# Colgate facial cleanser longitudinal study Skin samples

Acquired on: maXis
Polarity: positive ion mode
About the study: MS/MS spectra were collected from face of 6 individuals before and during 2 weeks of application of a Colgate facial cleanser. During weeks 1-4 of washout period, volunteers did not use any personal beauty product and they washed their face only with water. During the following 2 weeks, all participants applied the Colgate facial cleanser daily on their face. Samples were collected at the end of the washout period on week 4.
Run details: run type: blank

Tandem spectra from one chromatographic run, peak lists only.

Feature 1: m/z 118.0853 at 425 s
Product m/z	norm. int.
118.084	100.0
118.187	2.8

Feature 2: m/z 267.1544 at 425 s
Product m/z	norm. int.
124.965	3.4
160.107	12.7
169.122	16.6
208.145	17.8
237.236	10.8
249.903	13.9
267.156	100.0

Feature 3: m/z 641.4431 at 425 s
Product m/z	norm. int.
95.085	12.0
121.026	11.0
149.133	21.1
153.086	12.0
159.118	9.9
161.129	15.4
169.101	13.5
173.133	14.5
193.103	10.2
194.099	10.5
203.182	13.1
208.150	11.0
231.143	10.5
237.161	14.6
267.187	11.0
269.150	13.0
271.174	13.6
283.169	13.9
304.213	10.2
319.189	11.3
332.244	9.8
387.256	10.3
393.316	19.6
435.327	34.7
437.338	16.1
451.322	21.8
453.331	32.5
454.337	14.1
455.281	25.9
455.334	10.2
471.316	11.6
623.421	35.1
624.434	24.2
638.425	11.7
639.454	17.8
641.439	100.0

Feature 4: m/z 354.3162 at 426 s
Product m/z	norm. int.
77.011	63.9
95.084	43.6
107.087	53.4
125.095	45.8
147.112	52.6
149.093	40.6
162.106	43.6
164.155	15.0
173.137	43.6
177.154	24.0
179.178	27.8
183.171	25.5
187.147	27.8
215.180	15.0
225.211	40.6
227.206	34.6
276.280	48.9
311.290	38.3
312.286	25.5
313.289	78.9
319.304	32.3
320.196	19.5
321.272	26.3
331.304	44.3
332.304	9.8
335.253	41.3
335.299	100.0
337.252	23.3
338.354	48.1
349.322	62.4

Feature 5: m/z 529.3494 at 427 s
Product m/z	norm. int.
160.079	17.0
163.114	20.4
170.121	19.0
171.116	21.0
173.078	20.1
177.130	18.7
189.112	16.1
197.078	15.0
197.118	15.0
199.097	14.7
203.174	28.9
207.107	19.0
210.088	17.8
229.155	22.1
231.135	16.1
235.136	15.9
249.149	28.1
250.144	18.7
254.145	16.4
289.149	22.9
291.267	18.1
294.210	19.5
307.232	15.3
319.197	24.6
323.175	19.3
327.227	15.6
335.187	15.6
385.314	15.9
387.256	15.9
388.238	25.5
407.333	15.9
409.303	17.0
511.342	18.1
527.322	37.4
527.363	28.9
529.349	100.0

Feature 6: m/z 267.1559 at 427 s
Product m/z	norm. int.
99.115	9.3
150.060	8.3
167.107	14.2
209.116	8.7
211.152	7.9
232.046	14.4
249.152	13.0
267.156	100.0

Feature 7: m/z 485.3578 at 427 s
Product m/z	norm. int.
95.050	34.7
119.083	23.0
123.120	41.9
135.079	23.0
151.075	28.4
159.119	26.1
181.124	46.8
181.157	24.3
187.148	100.0
195.172	23.0
201.165	47.8
203.152	25.2
203.183	22.5
205.193	23.4
208.106	27.5
210.142	37.4
234.232	25.7
239.173	32.9
243.211	29.7
257.216	27.9
263.049	67.6
275.191	23.4
284.238	22.5
295.227	30.6
299.122	36.0
299.267	25.7
319.106	30.6
332.235	23.9
375.180	56.7
431.238	43.2
441.380	24.8
445.313	56.3
466.397	45.0
467.340	63.5
483.311	77.0
483.350	75.2

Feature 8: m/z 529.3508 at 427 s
Product m/z	norm. int.
105.070	10.5
119.085	14.5
125.091	11.7
135.080	11.3
163.145	12.7
165.094	13.7
175.155	13.7
193.123	11.1
203.181	26.4
211.139	19.0
235.127	10.1
237.116	11.5
239.097	15.1
243.119	13.7
248.178	15.5
249.155	20.2
258.270	11.7
259.161	10.3
263.195	10.3
273.145	11.3
277.176	10.7
321.183	12.1
353.255	16.1
372.271	10.1
397.278	14.3
466.363	11.9
468.345	16.9
473.360	10.7
495.346	16.7
501.345	11.9
513.321	14.1
526.344	11.1
526.372	13.3
527.332	30.0
527.386	15.1
529.347	100.0

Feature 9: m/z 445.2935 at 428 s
Product m/z	norm. int.
97.102	23.4
111.113	20.4
125.059	22.0
125.093	20.1
135.111	18.8
159.115	35.9
161.097	32.2
167.072	17.8
169.101	23.7
175.107	20.1
175.144	23.4
191.102	56.2
213.163	17.1
215.169	15.8
225.071	22.0
243.123	15.5
255.228	26.3
256.187	31.2
260.173	20.1
265.191	24.0
265.248	19.1
268.030	20.1
270.229	19.1
281.134	18.1
293.205	27.3
299.137	17.4
319.225	22.4
323.283	21.4
361.180	16.1
369.328	15.8
425.334	38.5
427.364	54.6
428.361	16.4
443.278	18.4
443.360	100.0
445.299	77.3

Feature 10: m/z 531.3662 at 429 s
Product m/z	norm. int.
95.047	9.5
95.085	18.9
95.105	9.5
135.119	14.7
147.083	8.6
158.107	8.9
165.092	13.4
175.137	15.9
181.126	8.9
189.093	10.4
193.164	9.5
201.162	18.4
209.118	10.5
211.143	11.2
227.178	10.8
229.202	10.2
231.163	10.7
233.114	42.4
235.134	10.0
236.134	8.7
261.146	9.4
297.142	11.8
319.226	24.1
329.240	11.2
332.287	10.4
345.277	10.2
355.226	12.0
363.233	8.7
384.269	9.2
387.233	10.4
413.270	9.4
493.375	10.8
496.389	9.7
528.338	9.1
529.354	80.4
531.367	100.0

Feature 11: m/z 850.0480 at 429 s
Product m/z	norm. int.
167.111	11.1
175.070	9.4
185.077	10.1
191.067	9.3
208.023	8.9
226.936	10.0
234.118	9.5
277.182	7.9
288.196	14.8
322.180	14.7
329.234	11.1
331.235	11.1
337.122	10.1
339.958	10.7
393.257	7.9
445.333	9.5
461.288	12.9
465.285	9.1
465.337	8.4
508.322	10.1
547.284	10.1
549.359	8.2
589.487	19.1
696.422	8.7
707.370	8.4
724.448	10.1
761.477	8.3
807.999	100.0
809.019	9.8
811.571	9.1
833.538	9.1
846.658	9.8
847.509	14.7
847.569	10.2
848.534	18.7
850.047	23.8

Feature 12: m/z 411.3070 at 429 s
Product m/z	norm. int.
80.946	8.4
93.065	10.4
95.085	10.0
133.099	12.0
145.095	14.1
151.130	9.9
153.089	13.3
157.108	7.5
165.092	13.5
167.140	5.7
177.124	11.3
185.159	11.3
191.188	9.7
205.198	15.1
212.086	12.6
220.184	13.1
221.184	9.1
225.216	6.8
245.153	9.9
268.213	9.3
269.174	8.2
279.203	9.9
283.212	7.1
293.214	11.7
294.281	12.0
309.162	12.8
327.258	9.3
391.261	12.8
393.287	8.0
393.333	12.4
395.299	6.8
396.369	13.7
409.225	12.4
409.295	17.3
409.320	19.5
411.308	100.0

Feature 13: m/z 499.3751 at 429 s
Product m/z	norm. int.
121.102	9.4
123.077	10.1
125.095	16.8
157.097	9.2
159.121	14.1
163.150	18.0
175.114	9.0
181.094	11.8
183.141	8.7
207.129	8.7
209.120	10.2
218.142	8.8
219.132	11.8
225.143	9.0
227.125	14.3
239.240	12.5
277.144	8.5
277.173	10.1
297.186	9.9
299.175	11.1
323.211	11.3
327.232	9.5
328.288	11.7
331.144	9.9
343.229	9.0
355.286	8.8
399.306	8.8
412.226	9.5
432.281	9.9
441.375	12.9
463.351	8.7
482.385	14.1
483.359	9.4
496.345	8.7
497.357	64.8
499.368	100.0

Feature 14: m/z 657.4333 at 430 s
Product m/z	norm. int.
97.099	31.4
125.096	44.7
155.143	42.9
189.073	35.8
199.154	32.7
210.167	32.3
227.126	33.6
231.174	37.6
236.145	32.3
251.174	40.7
261.147	41.2
269.150	43.4
296.168	46.9
309.213	34.1
315.194	57.5
345.208	31.9
345.249	58.8
371.266	36.7
387.235	69.5
407.296	31.9
409.313	39.4
423.324	49.1
433.312	76.6
441.335	68.6
449.299	31.9
451.314	95.1
452.337	30.5
469.331	74.3
470.335	61.5
487.354	30.5
595.456	39.8
637.436	37.6
639.440	31.9
640.435	30.1
655.455	100.0
657.428	97.8

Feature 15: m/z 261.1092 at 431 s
Product m/z	norm. int.
139.079	7.0
191.103	9.6
198.056	11.6
215.109	14.1
215.150	17.2
245.131	10.2
261.108	100.0

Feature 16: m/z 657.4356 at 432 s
Product m/z	norm. int.
139.073	17.7
145.101	17.7
151.115	17.5
163.147	16.7
167.106	32.1
179.110	17.7
188.125	16.3
191.105	30.2
191.139	23.6
193.160	26.2
198.135	28.0
204.105	18.1
228.181	20.6
257.158	20.6
293.170	17.1
329.215	21.6
345.268	16.7
371.251	19.2
433.303	33.5
434.316	17.9
435.330	17.9
436.325	23.4
451.315	43.3
452.323	30.0
453.331	30.8
467.308	53.4
469.340	23.0
470.374	16.3
621.401	37.3
637.446	23.0
639.440	49.0
640.427	28.0
640.461	19.4
641.456	29.4
655.420	62.9
657.431	100.0

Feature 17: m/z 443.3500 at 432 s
Product m/z	norm. int.
93.032	9.4
123.113	9.7
155.090	15.2
157.100	10.3
159.117	8.4
173.130	9.7
185.068	9.0
185.135	10.3
191.176	8.9
199.144	8.7
201.162	26.3
225.165	15.2
229.150	8.2
239.141	9.9
249.161	9.7
261.113	14.5
265.263	11.1
266.244	7.4
273.015	7.3
282.249	7.9
287.197	8.7
307.265	8.1
319.224	10.8
326.294	8.1
359.308	11.0
379.344	7.8
399.240	7.8
405.343	10.5
407.320	13.1
409.355	14.1
423.357	8.7
425.312	8.4
426.361	7.8
428.343	11.1
441.369	9.7
443.356	100.0

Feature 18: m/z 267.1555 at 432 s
Product m/z	norm. int.
137.091	9.8
185.118	13.4
239.151	8.4
249.138	9.4
249.221	3.8
267.157	100.0

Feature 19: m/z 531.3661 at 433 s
Product m/z	norm. int.
93.067	8.3
95.052	10.5
97.063	11.3
99.044	9.3
135.116	11.4
153.126	10.5
159.080	8.4
175.160	12.8
181.120	10.2
189.162	17.0
193.126	15.3
195.144	10.5
201.153	8.3
203.174	8.3
239.181	10.4
249.145	16.1
261.182	9.8
283.061	8.1
293.209	8.1
303.230	9.2
319.220	19.8
323.256	8.1
327.245	8.7
341.276	9.8
377.239	8.3
385.312	9.9
393.310	8.0
476.334	9.2
477.368	8.9
493.392	8.3
511.360	8.3
513.319	8.9
515.369	10.7
528.336	12.6
529.354	49.6
531.374	100.0

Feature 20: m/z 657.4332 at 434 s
Product m/z	norm. int.
99.083	37.5
145.102	28.3
161.136	35.9
167.106	33.9
175.148	34.2
201.140	29.0
219.150	24.0
231.105	29.9
243.211	25.3
261.188	26.6
272.177	25.0
317.170	25.3
367.330	26.6
387.234	47.7
395.298	24.3
424.325	25.0
433.307	35.9
433.338	33.5
437.339	24.7
441.336	27.3
452.319	41.5
453.335	30.9
467.318	25.3
468.339	27.6
469.330	51.3
470.331	35.9
471.351	68.4
485.333	29.6
613.426	35.5
614.411	26.0
638.432	29.9
640.408	30.3
640.466	35.9
641.438	31.6
655.449	89.2
657.429	100.0

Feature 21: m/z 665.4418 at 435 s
Product m/z	norm. int.
101.069	7.6
117.089	7.0
131.072	7.0
145.102	6.7
149.136	11.3
153.090	8.9
165.128	6.4
171.099	6.2
183.102	7.7
199.156	6.6
207.130	5.8
209.120	6.5
219.101	5.7
221.156	6.0
241.106	7.3
247.095	6.3
285.183	6.2
327.230	6.2
335.304	6.0
337.168	6.0
341.154	7.3
365.187	6.4
377.242	5.6
387.231	6.8
412.363	6.4
429.286	7.1
435.308	6.5
437.358	7.1
480.376	7.4
493.337	6.4
626.444	6.5
647.449	8.7
662.461	7.2
663.373	12.8
663.447	23.3
665.438	100.0

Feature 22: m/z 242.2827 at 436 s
Product m/z	norm. int.
101.059	14.1
102.092	10.3
181.152	7.8
182.087	11.7
201.108	7.5
242.282	100.0

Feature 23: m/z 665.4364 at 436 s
Product m/z	norm. int.
109.101	6.8
164.078	5.5
165.130	7.6
169.089	5.4
177.120	5.5
181.152	6.1
208.217	5.4
212.160	6.4
218.125	7.2
219.136	6.8
243.175	7.4
275.170	5.7
277.262	6.6
319.175	7.3
325.258	6.8
355.235	6.2
379.189	5.4
386.225	6.2
393.352	7.8
407.233	7.4
409.063	7.6
415.233	10.4
439.308	6.6
445.220	5.9
463.280	5.8
468.244	6.1
509.368	5.8
551.520	6.1
601.416	5.4
631.467	5.8
662.416	9.5
662.454	9.6
663.410	19.0
663.452	16.2
663.487	11.9
665.440	100.0

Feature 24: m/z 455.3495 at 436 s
Product m/z	norm. int.
93.068	70.6
99.070	39.0
109.097	35.3
128.085	41.2
148.116	42.6
163.149	58.1
173.130	55.1
174.102	48.6
176.150	35.3
179.138	41.9
181.118	41.2
189.124	39.0
189.156	55.1
203.137	36.0
217.144	97.1
223.156	36.8
235.129	75.7
235.224	53.0
238.172	35.3
245.208	43.4
269.191	38.2
275.158	43.4
277.153	61.1
280.217	35.3
293.293	49.3
295.263	35.3
313.282	47.1
322.281	43.4
394.320	40.5
395.321	100.0
396.330	99.3
399.095	40.5
419.349	33.8
438.332	39.0
453.291	37.5
453.327	79.4

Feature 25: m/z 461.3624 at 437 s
Product m/z	norm. int.
95.085	89.5
97.098	58.9
99.043	50.0
109.095	58.9
171.119	32.2
173.131	38.7
181.076	52.4
183.170	44.3
184.117	45.9
207.116	37.9
211.100	49.2
211.156	70.1
229.198	36.3
252.185	43.5
262.216	33.9
277.212	34.7
286.191	62.1
289.248	35.5
331.294	48.4
334.181	50.0
348.338	43.5
356.306	45.9
383.281	40.3
397.349	57.2
405.279	39.5
413.347	36.3
415.361	79.9
425.334	35.5
425.355	33.9
427.364	41.1
436.338	53.2
441.370	62.9
442.318	54.0
442.371	35.5
443.350	100.0
459.353	37.1

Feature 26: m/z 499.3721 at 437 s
Product m/z	norm. int.
95.048	3.5
99.047	4.5
139.075	4.0
143.103	3.1
148.111	2.5
161.123	3.9
174.137	3.0
197.121	3.1
205.081	2.6
213.135	3.6
213.159	2.7
217.165	3.6
221.116	3.3
227.124	3.4
233.113	2.7
249.189	4.2
259.189	2.6
260.244	4.8
292.198	3.0
293.206	4.6
299.278	2.9
309.161	3.9
311.293	2.9
322.265	2.7
337.194	2.7
339.296	3.0
355.281	2.7
355.303	4.1
362.220	2.9
421.225	2.7
424.084	2.6
468.309	3.6
481.333	2.7
497.082	3.0
497.357	31.6
499.374	100.0

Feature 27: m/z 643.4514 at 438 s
Product m/z	norm. int.
128.076	29.5
180.145	27.5
181.120	46.3
189.120	34.8
199.149	44.3
203.140	34.8
227.173	26.6
252.182	31.2
262.146	32.8
269.124	29.1
279.173	45.9
285.175	27.5
289.180	37.3
289.208	26.6
296.214	27.9
305.165	27.5
337.102	34.4
343.209	26.6
349.242	32.4
385.196	33.6
389.224	31.2
420.337	51.2
421.298	37.3
425.333	48.8
435.335	53.3
437.333	33.6
439.361	40.6
453.339	50.4
453.369	53.7
454.335	45.9
455.351	38.5
623.438	40.6
625.438	41.4
627.444	32.4
641.431	71.3
641.466	100.0

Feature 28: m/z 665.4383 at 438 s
Product m/z	norm. int.
107.088	18.6
109.098	13.4
133.101	11.2
161.101	11.2
171.117	17.6
175.145	12.6
184.073	15.3
187.112	16.3
190.100	13.4
211.206	11.2
223.166	12.8
223.210	12.4
227.125	17.6
251.133	12.2
259.166	12.4
263.197	11.2
268.184	12.4
315.228	12.4
323.226	13.2
325.199	11.8
343.187	15.9
371.187	14.1
385.225	19.6
397.217	13.2
399.233	16.7
401.318	11.2
407.359	11.2
435.334	13.0
461.366	18.2
471.330	15.5
535.310	11.8
647.444	17.8
662.453	39.3
663.401	32.0
663.451	41.1
665.444	100.0

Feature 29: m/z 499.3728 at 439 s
Product m/z	norm. int.
96.090	2.7
97.063	2.8
107.087	3.1
109.064	2.5
121.106	2.9
125.097	3.3
149.124	2.2
157.100	4.1
158.990	3.0
160.122	2.1
167.100	2.6
177.092	2.8
180.105	3.0
184.104	3.1
193.113	2.2
199.128	2.7
203.176	2.1
206.091	2.2
217.169	2.5
225.110	2.1
261.184	2.2
275.203	3.0
279.208	3.3
283.178	5.4
303.204	2.7
325.274	2.3
337.272	2.2
355.291	5.0
370.299	2.5
377.303	2.1
437.293	2.2
438.302	2.2
441.190	3.7
497.280	2.4
497.355	19.4
499.373	100.0

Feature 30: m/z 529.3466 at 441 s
Product m/z	norm. int.
121.104	9.0
137.021	5.8
173.133	5.3
183.138	5.8
189.163	7.8
190.165	7.3
194.125	5.6
195.079	5.3
200.139	7.5
203.135	7.1
211.129	11.5
218.159	7.0
219.166	5.4
221.157	9.1
233.112	14.8
235.133	9.1
265.143	6.8
267.147	6.9
274.162	5.3
283.264	5.4
289.216	6.7
313.215	7.2
319.227	23.5
320.230	5.4
332.227	8.8
333.271	5.3
337.097	6.1
453.327	7.5
464.245	5.4
467.348	7.8
493.384	5.3
526.346	5.9
526.390	5.6
527.339	17.7
527.384	11.4
529.350	100.0

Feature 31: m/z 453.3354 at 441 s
Product m/z	norm. int.
97.096	19.0
107.085	19.5
135.119	12.0
169.089	11.6
173.091	14.2
183.115	12.7
189.112	20.3
199.018	18.8
199.103	11.8
201.166	15.1
211.208	13.3
215.188	19.3
220.133	11.4
223.191	15.1
227.129	15.5
235.151	17.7
255.211	19.3
265.250	13.3
275.267	14.2
279.220	18.2
291.188	11.6
337.213	12.5
353.285	11.4
367.183	12.3
383.222	11.4
395.356	22.3
396.281	12.3
411.227	11.4
413.261	12.9
413.312	12.0
413.382	14.9
421.338	12.5
433.317	14.2
436.325	12.3
451.342	21.4
453.330	100.0

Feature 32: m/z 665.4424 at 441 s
Product m/z	norm. int.
93.069	6.2
109.067	5.9
153.124	7.1
157.083	5.9
164.147	6.2
165.128	6.6
175.151	6.4
178.099	8.3
189.078	6.1
227.127	10.0
251.104	7.5
275.170	8.8
292.165	8.9
293.279	6.1
327.301	7.2
359.220	6.2
365.132	6.2
366.141	6.7
369.236	7.3
381.260	8.4
403.350	6.6
404.308	6.9
405.344	6.9
421.344	6.7
444.399	6.4
479.347	7.2
493.334	10.4
645.457	6.6
646.224	6.1
648.457	10.0
650.421	6.5
662.455	8.9
663.367	8.4
663.438	26.2
663.490	11.1
665.441	100.0

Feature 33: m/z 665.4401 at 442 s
Product m/z	norm. int.
111.080	4.6
118.085	5.8
121.108	4.8
147.118	4.5
163.150	6.5
179.108	8.5
185.133	5.1
189.110	4.7
197.155	4.7
207.105	4.4
211.076	5.7
212.132	6.0
213.132	4.6
223.093	4.6
227.127	8.2
229.131	5.8
258.196	4.9
304.169	5.4
318.269	5.1
337.124	5.8
363.207	7.1
365.238	4.6
369.224	7.7
381.224	7.2
385.238	5.2
451.325	6.0
466.234	4.5
480.346	4.5
493.318	5.3
531.356	4.8
647.439	7.9
649.485	7.1
662.448	5.6
663.411	14.3
663.445	12.5
665.439	100.0

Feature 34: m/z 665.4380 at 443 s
Product m/z	norm. int.
93.073	5.5
99.045	6.3
121.108	5.8
135.120	6.1
151.115	6.4
161.096	6.3
171.104	7.4
172.123	6.4
178.124	6.5
181.082	5.7
189.107	5.5
190.111	6.1
201.156	6.3
215.125	6.1
224.173	6.0
225.222	6.1
273.186	6.2
323.216	9.2
323.259	5.9
345.172	8.1
358.205	5.4
369.225	6.1
372.271	6.1
374.251	6.0
391.242	5.6
399.232	6.0
435.374	6.1
443.345	5.3
451.316	6.8
477.338	5.8
647.447	6.3
649.417	6.7
662.431	11.9
663.432	18.8
663.485	8.6
665.441	100.0

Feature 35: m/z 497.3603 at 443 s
Product m/z	norm. int.
81.072	9.3
99.042	9.3
100.049	7.0
104.104	6.3
107.081	6.4
125.090	9.1
135.121	11.0
138.134	7.7
139.111	6.6
140.121	6.4
147.119	7.7
195.102	7.6
207.177	13.2
209.152	7.7
215.169	7.9
217.204	6.6
219.217	9.6
223.133	13.9
227.132	6.4
227.159	6.7
252.202	8.1
259.164	11.4
269.227	6.7
279.178	7.6
287.196	7.2
297.247	6.7
411.279	7.6
437.314	9.2
438.342	9.1
439.347	13.4
459.285	6.7
465.354	7.0
481.355	13.4
495.283	11.5
495.357	31.8
497.359	100.0

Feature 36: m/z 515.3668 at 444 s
Product m/z	norm. int.
95.050	13.9
101.069	12.0
125.057	13.5
135.116	15.0
147.079	13.7
149.098	12.2
159.098	15.6
165.164	13.9
167.067	14.3
179.111	15.9
193.127	33.0
203.182	21.1
211.127	16.3
231.133	16.3
241.075	13.9
257.111	13.3
263.129	17.6
269.231	18.7
271.161	13.3
284.159	11.7
296.229	11.5
305.169	13.0
313.285	15.4
341.152	15.6
345.178	13.0
347.228	13.9
395.322	13.0
440.302	12.8
451.333	12.0
469.293	13.9
477.427	13.9
497.352	21.3
511.339	11.5
513.307	16.3
513.351	85.4
515.361	100.0

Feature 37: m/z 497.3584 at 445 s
Product m/z	norm. int.
95.082	13.0
109.098	10.0
131.091	11.0
143.063	10.2
147.114	11.9
151.153	10.7
157.108	15.7
159.076	8.8
175.144	15.2
179.069	8.0
183.090	11.6
187.138	11.9
188.149	8.0
191.106	18.8
191.180	13.8
195.104	9.2
221.089	9.6
235.207	9.7
247.165	14.1
247.204	10.5
280.200	10.7
312.256	8.1
313.268	9.7
330.204	8.6
365.199	8.6
402.171	10.2
437.341	8.1
441.364	9.2
460.321	8.5
478.384	8.3
480.319	10.8
494.570	9.2
495.261	11.3
495.356	22.6
495.392	16.3
497.359	100.0

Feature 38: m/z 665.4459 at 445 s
Product m/z	norm. int.
93.069	25.1
97.098	11.1
125.091	11.7
127.119	10.6
133.104	12.6
137.132	17.0
151.113	9.8
153.095	14.7
189.115	11.6
195.104	32.1
209.146	18.5
225.170	18.8
227.132	11.7
249.185	9.4
251.156	11.4
269.111	11.6
274.226	12.2
277.211	10.4
279.228	10.1
293.205	20.0
311.232	16.0
318.176	9.6
355.217	20.0
359.047	10.1
365.189	10.6
401.289	12.9
415.237	11.7
418.253	9.9
453.329	15.2
479.345	11.4
607.409	10.6
649.448	23.0
662.440	17.8
663.427	73.4
663.468	26.8
665.439	100.0

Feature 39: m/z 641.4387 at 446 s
Product m/z	norm. int.
95.084	39.9
115.041	19.6
131.090	18.8
143.108	21.4
161.096	28.8
167.107	18.6
171.112	31.5
179.188	27.5
189.132	18.3
190.173	18.3
217.184	22.9
223.145	19.6
243.175	24.7
251.187	24.2
266.171	17.6
269.185	20.6
304.236	18.3
323.280	22.9
360.233	18.1
377.325	20.1
400.242	20.4
417.318	25.7
430.263	23.9
435.316	29.8
437.343	24.7
439.307	22.4
453.345	79.9
457.268	22.1
485.292	26.7
520.380	18.3
620.487	20.9
623.433	100.0
624.440	74.0
639.420	91.6
639.467	53.2
641.448	62.8

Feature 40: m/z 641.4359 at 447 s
Product m/z	norm. int.
95.082	33.2
125.095	20.1
137.133	51.3
155.101	20.9
158.110	20.6
162.099	20.6
171.100	21.4
173.100	20.9
219.145	20.1
223.112	22.6
227.132	23.1
231.182	28.7
239.184	34.3
242.193	23.4
244.140	22.6
253.153	25.6
253.200	22.0
257.149	22.3
266.171	20.6
295.214	21.4
313.177	20.3
315.177	20.1
368.216	21.7
409.344	20.1
419.320	33.4
433.311	22.3
434.347	26.2
437.301	21.4
451.329	25.1
453.341	63.2
455.308	22.3
623.441	47.4
624.439	34.0
639.418	46.5
639.460	91.4
641.443	100.0
